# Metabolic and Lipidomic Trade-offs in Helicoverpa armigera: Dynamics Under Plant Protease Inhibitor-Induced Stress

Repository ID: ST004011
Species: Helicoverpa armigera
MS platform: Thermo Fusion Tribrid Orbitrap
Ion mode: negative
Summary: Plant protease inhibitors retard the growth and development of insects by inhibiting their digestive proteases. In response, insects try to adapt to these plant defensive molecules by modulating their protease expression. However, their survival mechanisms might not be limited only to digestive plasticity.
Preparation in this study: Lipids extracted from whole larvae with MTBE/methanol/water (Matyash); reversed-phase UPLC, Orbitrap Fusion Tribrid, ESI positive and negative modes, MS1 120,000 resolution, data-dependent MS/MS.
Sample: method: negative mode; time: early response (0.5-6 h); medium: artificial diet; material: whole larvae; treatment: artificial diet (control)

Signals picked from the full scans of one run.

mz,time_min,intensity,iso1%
258.9157,0.08,8.0e4,-
316.8741,0.08,3.4e4,-
328.8265,0.08,2.9e4,-
316.8008,0.08,2.8e4,-
754.7386,0.08,2.7e4,-
411.8806,0.08,2.0e4,-
538.8252,0.08,1.8e4,-
471.8361,0.08,1.7e4,-
239.9028,0.08,1.4e4,-
320.8860,0.09,2.3e4,-
229.8740,0.09,1.9e4,-
744.7829,0.10,3.0e4,-
456.8609,0.12,3.6e4,-
392.8951,0.12,2.5e4,-
666.7666,0.12,1.6e4,-
674.8006,0.12,9.2e3,-
384.8616,0.13,7.2e4,-
592.8358,0.15,3.4e4,-
400.8562,0.15,1.6e4,-
524.8483,0.16,3.7e4,13
546.8393,0.20,1.3e4,-
600.8532,0.32,1.7e4,-
594.8533,0.37,9.2e3,-
854.8299,0.38,9.0e3,-
444.8905,0.39,2.0e4,-
860.8471,0.39,1.0e4,-
401.9250,0.41,1.6e4,-
526.8757,0.41,1.6e4,-
486.8176,0.41,1.2e4,-
240.9285,0.41,9.1e3,-
442.8936,0.42,5.9e4,-
498.9154,0.42,1.9e4,21
400.9089,0.42,1.8e4,-
740.8463,0.42,9.5e3,-
238.9314,0.43,2.6e4,-
604.8712,0.43,2.6e4,-
718.8553,0.43,2.5e4,-
521.9133,0.43,1.7e4,-
640.8393,0.43,1.7e4,-
512.8777,0.43,1.6e4,-
515.8962,0.43,1.0e4,37
448.8593,0.43,8.9e3,-
572.8516,0.44,2.1e4,-
440.8893,0.44,1.1e4,-
384.8840,0.44,8.8e3,-
510.8809,0.46,5.2e4,-
714.8438,0.46,1.7e4,-
308.9158,0.46,1.6e4,-
469.9125,0.46,1.5e4,-
634.8902,0.46,1.2e4,-
648.8526,0.46,1.0e4,-
554.8049,0.46,9.5e3,-
656.8848,0.47,6.0e4,13
374.9061,0.47,5.0e4,-
468.8963,0.47,2.6e4,-
566.9027,0.47,1.6e4,-
458.8788,0.47,1.6e4,46
708.8262,0.47,1.3e4,-
418.8301,0.47,1.2e4,-
568.8399,0.47,1.2e4,-
446.9054,0.49,7.9e4,-
582.8803,0.49,6.5e4,13
578.8686,0.49,4.8e4,15
310.9307,0.49,4.8e4,10
650.8678,0.49,4.2e4,-
306.9188,0.49,4.2e4,-
724.8722,0.49,3.2e4,-
390.9009,0.49,2.8e4,-
646.8562,0.49,2.7e4,-
322.9134,0.49,2.7e4,-
458.8884,0.49,2.3e4,-
504.8642,0.49,2.1e4,-
430.9279,0.49,1.9e4,-
376.9031,0.49,1.8e4,-
792.8596,0.49,1.8e4,-
390.8916,0.49,1.7e4,-
672.8586,0.49,1.6e4,-
636.8276,0.49,1.1e4,-
312.8847,0.49,8.8e3,-
516.8469,0.49,8.6e3,-
428.9610,0.49,8.4e3,-
380.8721,0.49,8.4e3,-
536.8838,0.50,2.6e4,-
786.8426,0.50,1.6e4,-
368.8893,0.50,1.6e4,-
385.9383,0.50,1.5e4,-
782.8312,0.50,1.2e4,-
508.8770,0.50,1.1e4,-
776.8149,0.50,9.7e3,-
673.8750,0.50,8.4e3,-
617.1546,0.53,6.1e4,-
308.7457,0.53,4.4e4,-
312.7429,0.53,3.4e4,-
307.7467,0.53,3.0e4,-
332.0625,0.55,7.0e4,-
318.0833,0.55,6.3e4,-
555.1512,0.55,5.2e4,-
333.0595,0.55,2.3e4,-
369.0676,0.55,1.4e4,-
272.0415,0.58,7.8e4,-
455.1024,0.58,5.4e4,-
517.1780,0.58,3.6e4,-
503.1051,0.58,3.5e4,-
459.1367,0.58,3.3e4,-
300.0187,0.58,3.3e4,-
393.0597,0.58,3.1e4,-
503.1628,0.58,2.1e4,-
302.0521,0.58,1.8e4,-
665.2162,0.58,1.1e4,-
269.0438,0.61,8.2e4,-
389.1317,0.61,8.1e4,-
501.1949,0.61,7.0e4,32
360.9779,0.61,6.8e4,-
261.0233,0.61,6.5e4,-
261.9601,0.61,6.0e4,-
447.1151,0.61,5.8e4,-
499.1348,0.61,5.8e4,-
491.1419,0.61,4.5e4,-
332.0372,0.61,4.5e4,-
277.1197,0.61,4.5e4,-
299.0988,0.61,4.2e4,-
242.0796,0.61,4.1e4,-
299.0638,0.61,4.0e4,-
313.1138,0.61,3.6e4,-
475.1467,0.61,3.5e4,-
288.0842,0.61,3.3e4,-
379.1006,0.61,3.2e4,-
535.1319,0.61,3.2e4,-
477.1262,0.61,2.9e4,-
527.0806,0.61,2.7e4,-
296.1005,0.61,2.6e4,-
460.1476,0.61,2.4e4,-
391.1154,0.61,2.4e4,-
323.0289,0.61,2.4e4,-
326.1250,0.61,2.1e4,-
258.1464,0.61,1.7e4,-
253.0934,0.61,1.7e4,-
332.0993,0.61,1.6e4,-
461.1520,0.61,1.5e4,-
292.1408,0.61,1.5e4,-
253.1198,0.61,1.4e4,-
310.0938,0.61,1.3e4,-
445.1472,0.64,8.0e4,36
298.1150,0.64,7.2e4,-
339.1417,0.64,6.3e4,-
308.1482,0.64,6.3e4,-
478.1402,0.64,6.3e4,26
344.1358,0.64,5.4e4,-
359.0787,0.64,5.3e4,-
359.1170,0.64,5.2e4,-
413.0495,0.64,4.6e4,-
647.1465,0.64,4.2e4,-
271.0705,0.64,4.1e4,-
460.1828,0.64,4.0e4,-
327.0242,0.64,3.9e4,-
261.0288,0.64,3.6e4,-
494.1682,0.64,3.1e4,-
288.0608,0.64,3.1e4,-
541.2421,0.64,3.1e4,-
293.1148,0.64,3.0e4,-
435.2245,0.64,2.9e4,-
297.1198,0.64,2.8e4,-
259.1304,0.64,2.8e4,-
284.0993,0.64,2.7e4,-
401.1838,0.64,2.5e4,-
332.0158,0.64,2.4e4,-
314.1252,0.64,2.4e4,-
315.0722,0.64,2.4e4,-
297.0112,0.64,2.3e4,-
275.1041,0.64,2.3e4,-
315.1090,0.64,2.3e4,-
312.1094,0.64,2.1e4,-
357.0869,0.64,1.8e4,-
319.0787,0.64,1.7e4,-
257.0785,0.64,1.6e4,-
299.0777,0.64,1.6e4,-
296.1144,0.64,1.5e4,-
286.1778,0.64,1.4e4,-
278.0520,0.64,1.4e4,-
537.1740,0.64,1.4e4,-
264.9346,0.64,1.3e4,-
345.0833,0.64,1.3e4,-
284.1622,0.64,1.2e4,-
445.1566,0.64,1.2e4,-
462.1452,0.67,8.1e4,-
296.8828,0.67,7.9e4,-
269.0883,0.67,7.0e4,-
508.1836,0.67,7.0e4,-
310.1150,0.67,6.8e4,-
261.1249,0.67,6.4e4,-
312.9852,0.67,5.5e4,-
380.8440,0.67,5.0e4,-
396.9470,0.67,4.9e4,-
280.9088,0.67,4.7e4,-
292.0680,0.67,4.6e4,-
295.0670,0.67,4.2e4,-
338.0887,0.67,4.0e4,-
430.1727,0.67,3.9e4,-
385.1411,0.67,3.9e4,-
482.1679,0.67,3.8e4,-
329.2194,0.67,3.5e4,-
360.0875,0.67,3.3e4,-
435.1683,0.67,2.8e4,-
525.3082,0.67,2.6e4,-
464.8059,0.67,2.5e4,-
380.9727,0.67,2.5e4,-
487.1104,0.67,2.2e4,-
455.2774,0.67,2.1e4,-
356.1225,0.67,2.1e4,-
281.0518,0.67,1.9e4,-
448.8322,0.67,1.8e4,-
472.1831,0.67,1.7e4,-
289.1295,0.67,1.7e4,-
373.1147,0.67,1.6e4,-
483.2374,0.67,1.6e4,-
526.2798,0.67,1.5e4,-
342.0888,0.67,1.4e4,-
361.1291,0.67,1.4e4,-
473.1673,0.67,1.4e4,-
435.1875,0.67,1.3e4,-
267.1467,0.67,1.3e4,-
319.0553,0.67,1.3e4,-
387.1679,0.67,1.3e4,-
436.1256,0.70,7.5e4,-
294.1564,0.70,6.7e4,-
233.0670,0.70,5.4e4,-
284.1145,0.70,4.7e4,-
319.1038,0.70,4.3e4,-
409.1723,0.70,4.2e4,-
261.1347,0.70,4.1e4,-
389.1097,0.70,4.0e4,-
445.0999,0.70,3.5e4,-
364.8697,0.70,3.0e4,-
417.1408,0.70,2.9e4,-
277.1561,0.70,2.9e4,-
306.1383,0.70,2.8e4,-
437.2034,0.70,2.7e4,-
279.0725,0.70,2.7e4,-
323.1102,0.70,2.5e4,-
463.2554,0.70,2.4e4,-
335.0990,0.70,2.1e4,-
258.1827,0.70,2.0e4,-
614.3330,0.70,2.0e4,-
461.2396,0.70,1.9e4,-
381.1416,0.70,1.7e4,-
459.1535,0.70,1.6e4,-
345.1200,0.70,1.5e4,-
459.3086,0.70,1.4e4,-
427.1744,0.70,1.3e4,-
387.0943,0.70,1.2e4,-
452.2427,0.70,1.1e4,-
379.1608,0.70,9.5e3,-
377.1470,0.70,8.9e3,-
431.1562,0.73,6.8e4,-
457.2927,0.73,6.5e4,25
401.1100,0.73,5.8e4,-
419.1204,0.73,5.7e4,-
574.3471,0.73,5.7e4,-
295.1402,0.73,5.7e4,-
409.2001,0.73,5.1e4,-
284.0780,0.73,5.0e4,-
339.1663,0.73,4.8e4,-
445.1146,0.73,4.3e4,-
433.2095,0.73,3.8e4,-
317.1971,0.73,2.8e4,-
289.1659,0.73,2.6e4,-
416.2660,0.73,2.5e4,-
298.9435,0.73,2.5e4,-
367.1972,0.73,2.2e4,-
365.1812,0.73,2.1e4,-
317.1606,0.73,2.0e4,-
303.1448,0.73,2.0e4,-
353.1824,0.73,1.9e4,-
375.1661,0.73,1.9e4,-
287.0928,0.73,1.8e4,-
273.1347,0.73,1.8e4,-
509.1307,0.73,1.8e4,-
351.1670,0.73,1.7e4,-
374.1099,0.73,1.7e4,-
381.1776,0.73,1.6e4,-
520.1835,0.73,1.5e4,-
482.2876,0.73,1.5e4,-
283.1191,0.73,1.4e4,-
333.1554,0.73,1.3e4,-
329.1248,0.73,1.2e4,-
413.2660,0.73,1.1e4,-
347.1356,0.73,9.9e3,-
418.2814,0.76,8.0e4,21
491.2868,0.76,7.0e4,23
275.1866,0.76,4.7e4,-
317.0668,0.76,4.6e4,-
464.2771,0.76,3.8e4,-
388.1253,0.76,3.4e4,-
422.1109,0.76,3.1e4,-
448.2379,0.76,3.1e4,33
365.0338,0.76,2.5e4,-
437.2661,0.76,2.4e4,-
432.2429,0.76,2.2e4,-
287.1866,0.76,2.0e4,-
287.0564,0.76,1.7e4,-
489.2707,0.76,1.6e4,-
328.0790,0.76,1.5e4,-
291.1451,0.76,1.4e4,-
417.2135,0.76,1.3e4,-
433.2446,0.76,1.3e4,-
463.2192,0.76,1.2e4,-
421.2084,0.76,1.2e4,-
429.1898,0.76,1.1e4,-
331.1761,0.76,1.1e4,-
255.1239,0.76,1.1e4,-
341.1970,0.79,7.9e4,26
331.1395,0.79,7.4e4,-
451.1038,0.79,6.2e4,27
271.1554,0.79,6.1e4,-
269.0459,0.79,3.8e4,-
612.3165,0.79,3.3e4,30
430.2272,0.79,2.7e4,40
265.9525,0.79,2.6e4,-
419.1926,0.79,2.4e4,-
371.2555,0.79,2.1e4,-
465.2261,0.79,1.9e4,-
357.1927,0.79,1.9e4,-
328.0561,0.79,1.7e4,-
524.2639,0.79,1.6e4,-
382.2252,0.79,1.6e4,-
409.1635,0.79,1.6e4,-
398.1320,0.79,1.5e4,-
344.0996,0.79,1.5e4,-
419.2292,0.79,1.4e4,-
257.1396,0.79,1.4e4,-
315.1824,0.79,1.4e4,-
535.2768,0.79,1.3e4,-
334.1258,0.79,1.3e4,-
319.1764,0.79,1.2e4,-
403.2702,0.82,8.2e4,27
941.5122,0.82,7.1e4,57
445.2446,0.82,6.6e4,23
506.2529,0.82,4.3e4,-
493.3023,0.82,3.1e4,-
339.1814,0.82,2.7e4,-
303.2174,0.82,2.6e4,-
359.2069,0.82,2.6e4,-
361.2228,0.82,2.5e4,-
343.1401,0.82,2.2e4,-
299.0566,0.82,2.1e4,-
403.2339,0.82,1.8e4,-
401.2547,0.82,1.6e4,-
517.2644,0.82,1.5e4,-
315.0875,0.82,1.5e4,-
539.3075,0.82,1.5e4,-
363.2390,0.82,1.5e4,-
415.2338,0.82,1.2e4,-
500.1884,0.82,1.2e4,-
529.3023,0.82,8.7e3,-
301.2011,0.85,8.1e4,23
323.1867,0.85,6.4e4,22
594.3055,0.85,6.1e4,27
397.2708,0.85,6.0e4,21
299.1869,0.85,5.8e4,18
329.2450,0.85,5.4e4,-
643.3344,0.85,4.0e4,37
269.1396,0.85,2.9e4,-
411.1793,0.85,2.5e4,-
497.1563,0.85,2.4e4,-
281.0458,0.85,2.4e4,-
558.3402,0.85,2.2e4,-
497.2761,0.85,2.1e4,-
531.1829,0.85,2.1e4,-
512.2997,0.85,2.0e4,-
322.1135,0.85,1.8e4,-
289.1810,0.85,1.6e4,-
437.2313,0.85,1.5e4,-
401.2180,0.85,1.5e4,-
503.2503,0.85,1.4e4,-
563.3080,0.85,1.4e4,-
309.1315,0.85,1.4e4,-
529.1671,0.85,1.3e4,-
505.3026,0.85,1.3e4,-
515.2491,0.85,1.2e4,-
266.0759,0.85,1.2e4,-
359.1709,0.85,1.1e4,-
355.1761,0.85,1.0e4,-
609.2692,0.85,9.2e3,-
495.2606,0.85,8.8e3,-
446.2772,0.85,8.4e3,-
598.3374,0.88,4.6e4,35
312.0814,0.88,3.9e4,-
510.2840,0.88,3.0e4,26
439.2467,0.88,2.6e4,-
522.2589,0.88,2.1e4,-
405.2048,0.88,2.1e4,-
536.2634,0.88,2.1e4,-
463.1616,0.88,2.0e4,-
697.4310,0.88,1.9e4,-
371.2074,0.88,1.8e4,-
565.1441,0.88,1.8e4,-
415.2102,0.88,1.8e4,-
269.1759,0.88,1.8e4,-
330.2246,0.88,1.7e4,-
488.2424,0.88,1.6e4,-
